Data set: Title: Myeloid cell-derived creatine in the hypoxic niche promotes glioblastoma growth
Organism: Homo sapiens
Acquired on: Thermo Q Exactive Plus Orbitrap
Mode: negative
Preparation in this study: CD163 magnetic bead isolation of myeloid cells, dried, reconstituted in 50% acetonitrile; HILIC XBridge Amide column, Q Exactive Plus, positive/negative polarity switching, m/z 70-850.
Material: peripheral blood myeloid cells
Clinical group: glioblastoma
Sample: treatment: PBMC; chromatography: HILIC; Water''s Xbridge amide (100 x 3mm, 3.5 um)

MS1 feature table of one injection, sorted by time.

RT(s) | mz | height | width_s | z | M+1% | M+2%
710 | 128.0718 | 3.1e4 | 18 | - | - | -
710 | 221.0308 | 3.1e4 | 24 | - | - | -
710 | 196.9841 | 2.6e4 | 40 | - | - | -
710 | 144.0456 | 1.9e4 | 20 | - | - | -
710 | 87.0202 | 1.8e4 | 22 | - | - | -
712 | 168.8364 | 8.4e4 | 32 | - | - | -
712 | 147.0299 | 6.3e4 | 42 | - | - | -
712 | 146.9660 | 4.7e4 | 42 | - | - | -
712 | 174.8288 | 4.0e4 | 30 | - | - | -
712 | 99.0199 | 2.5e4 | 24 | - | - | -
712 | 251.9815 | 1.9e4 | 20 | - | - | -
714 | 119.0311 | 1.8e5 | 34 | - | - | -
714 | 170.8334 | 1.4e5 | 28 | - | - | -
714 | 141.0124 | 1.3e5 | 16 | - | - | -
714 | 90.0189 | 3.9e4 | 40 | - | - | -
714 | 113.0267 | 3.2e4 | 48 | - | - | -
716 | 135.9711 | 3.1e4 | 30 | - | - | -
716 | 146.0824 | 2.6e4 | 14 | - | - | -
716 | 120.0414 | 2.5e4 | 10 | - | - | -
718 | 78.9588 | 1.5e5 | 10 | - | - | -
718 | 103.0036 | 1.1e5 | 22 | - | - | -
718 | 178.9634 | 8.4e4 | 6 | - | - | -
718 | 347.0403 | 8.1e4 | 8 | - | - | -
718 | 119.0426 | 4.4e4 | 30 | - | - | -
718 | 82.0302 | 2.6e4 | 40 | - | - | -
718 | 173.0820 | 2.3e4 | 26 | - | - | -
720 | 260.9757 | 1.6e5 | 10 | - | - | -
720 | 69.0095 | 1.3e5 | 69 | - | - | -
720 | 118.9995 | 1.0e5 | 70 | - | - | -
720 | 276.9497 | 8.3e4 | 28 | - | - | -
720 | 129.0194 | 6.1e4 | 12 | - | - | -
720 | 171.0775 | 2.6e4 | 22 | - | - | -
722 | 98.9557 | 2.0e5 | 8 | - | - | -
722 | 298.9318 | 1.4e5 | 20 | - | - | -
722 | 450.9745 | 1.4e5 | 14 | - | - | -
722 | 532.8412 | 1.3e5 | 18 | - | - | -
722 | 548.8154 | 8.1e4 | 8 | - | - | -
724 | 608.8369 | 2.2e5 | 6 | - | - | -
724 | 512.8226 | 1.9e5 | 8 | - | - | -
724 | 119.0305 | 1.9e5 | 24 | - | - | -
724 | 586.8556 | 1.8e5 | 8 | - | - | -
724 | 336.8876 | 1.6e5 | 14 | - | - | -
724 | 236.9028 | 1.5e5 | 6 | - | - | -
724 | 434.8651 | 1.4e5 | 18 | - | - | -
724 | 314.8805 | 1.2e5 | 8 | - | - | -
724 | 352.8618 | 1.1e5 | 10 | - | - | -
724 | 194.8726 | 8.3e4 | 22 | - | - | -
724 | 78.9561 | 7.7e4 | 24 | - | - | -
724 | 149.9945 | 7.2e4 | 61 | - | - | -
724 | 175.9466 | 7.0e4 | 39 | - | - | -
724 | 158.9950 | 6.5e4 | 16 | - | - | -
724 | 450.8393 | 5.9e4 | 22 | - | - | -
724 | 118.9893 | 4.5e4 | 22 | - | - | -
726 | 294.9278 | 2.6e5 | 14 | - | - | -
726 | 158.9255 | 1.4e5 | 10 | - | - | -
726 | 91.0312 | 6.0e4 | 61 | - | - | -
728 | 722.7844 | 1.1e5 | 16 | - | - | -
728 | 119.0708 | 8.5e4 | 41 | - | - | -
728 | 194.8755 | 8.4e4 | 8 | - | - | -
728 | 452.9710 | 8.4e4 | 14 | - | - | -
730 | 96.8696 | 2.6e5 | 14 | - | - | -
730 | 546.9661 | 2.5e5 | 25 | - | - | -
730 | 624.8043 | 2.5e5 | 12 | - | - | -
730 | 96.9802 | 1.1e5 | 22 | - | - | -
730 | 119.1720 | 9.3e4 | 18 | - | - | -
730 | 195.2339 | 8.8e4 | 20 | - | - | -
730 | 118.8974 | 7.4e4 | 46 | - | - | -
730 | 154.9985 | 7.0e4 | 14 | - | - | -
730 | 120.0350 | 5.7e4 | 69 | - | - | -
730 | 194.6617 | 5.7e4 | 12 | - | - | -
730 | 187.0015 | 4.9e4 | 20 | - | - | -
730 | 125.0355 | 4.6e4 | 20 | - | - | -
732 | 720.9418 | 2.2e5 | 22 | - | - | -
732 | 96.8682 | 2.1e5 | 18 | - | - | -
732 | 429.0132 | 1.8e5 | 16 | - | - | -
732 | 178.9403 | 1.4e5 | 16 | - | - | -
732 | 96.9350 | 1.0e5 | 14 | - | - | -
732 | 449.9930 | 8.6e4 | 24 | - | - | -
734 | 644.9456 | 1.3e5 | 27 | - | - | -
734 | 565.0493 | 1.1e5 | 12 | - | - | -
736 | 130.0510 | 1.6e5 | 236 | - | - | -
736 | 80.5161 | 4.4e4 | 22 | - | - | -
738 | 156.0229 | 2.4e5 | 16 | - | - | -
740 | 134.9434 | 2.2e5 | 64 | - | - | -
740 | 433.0125 | 1.1e5 | 14 | - | - | -
740 | 102.0560 | 8.4e4 | 181 | - | - | -
740 | 96.9873 | 7.9e4 | 38 | - | - | -
740 | 530.9884 | 6.8e4 | 14 | - | - | -
740 | 113.0550 | 6.4e4 | 42 | - | - | -
740 | 196.9451 | 5.5e4 | 72 | - | - | -
740 | 118.9886 | 4.0e4 | 84 | - | - | -
742 | 509.0068 | 2.6e5 | 20 | 1 | 27 | -
742 | 606.9846 | 1.3e5 | 18 | - | - | -
742 | 71.0139 | 9.4e4 | 151 | - | - | -
744 | 119.0307 | 1.9e5 | 20 | - | - | -
744 | 335.0353 | 7.6e4 | 16 | - | - | -
746 | 321.0418 | 1.5e5 | 8 | - | - | -
746 | 370.0308 | 1.2e5 | 14 | - | - | -
746 | 643.0929 | 9.7e4 | 16 | - | - | -
748 | 464.9637 | 2.6e5 | 26 | - | - | -
